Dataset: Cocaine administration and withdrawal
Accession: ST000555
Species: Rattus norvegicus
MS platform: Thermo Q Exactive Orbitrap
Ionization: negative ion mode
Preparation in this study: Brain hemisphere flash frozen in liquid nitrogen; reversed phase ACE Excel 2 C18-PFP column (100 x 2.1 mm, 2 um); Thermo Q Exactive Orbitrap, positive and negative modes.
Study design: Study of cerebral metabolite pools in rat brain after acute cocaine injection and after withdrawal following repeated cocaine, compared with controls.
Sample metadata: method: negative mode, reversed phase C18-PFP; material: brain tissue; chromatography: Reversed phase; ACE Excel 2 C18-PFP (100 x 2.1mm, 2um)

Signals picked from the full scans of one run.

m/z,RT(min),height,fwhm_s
947.0,5.24,1.7e4,2
259.1,5.24,1.6e4,3
844.3,5.24,1.5e4,2
473.3,5.24,1.4e4,3
842.5,5.24,1.3e4,3
897.4,5.24,1.3e4,3
775.5,5.24,1.3e4,3
613.0,5.24,1.2e4,1
270.3,5.24,1.2e4,2
830.5,5.24,1.2e4,3
423.2,5.24,1.2e4,7
440.6,5.24,1.2e4,6
393.5,5.24,1.1e4,5
368.4,5.24,1.0e4,2
467.2,5.24,9.9e3,2
656.5,5.24,9.6e3,3
779.4,5.24,9.3e3,4
870.1,5.24,9.2e3,4
151.1,5.24,9.2e3,4
837.3,5.24,9.0e3,2
885.3,5.24,8.7e3,7
989.9,5.24,8.6e3,3
807.4,5.24,8.6e3,5
988.3,5.24,7.9e3,3
526.5,5.24,7.7e3,3
179.2,5.24,7.6e3,2
667.5,5.24,7.5e3,2
123.1,5.24,7.5e3,3
621.0,5.24,6.5e3,6
465.3,5.24,6.5e3,7
832.8,5.25,3.4e4,9
317.2,5.25,2.5e4,2
405.4,5.25,2.2e4,3
321.4,5.25,1.9e4,3
958.8,5.25,1.9e4,2
425.3,5.25,1.7e4,4
854.9,5.25,1.6e4,5
898.4,5.25,1.2e4,5
671.3,5.25,1.2e4,2
101.0,5.25,1.0e4,102
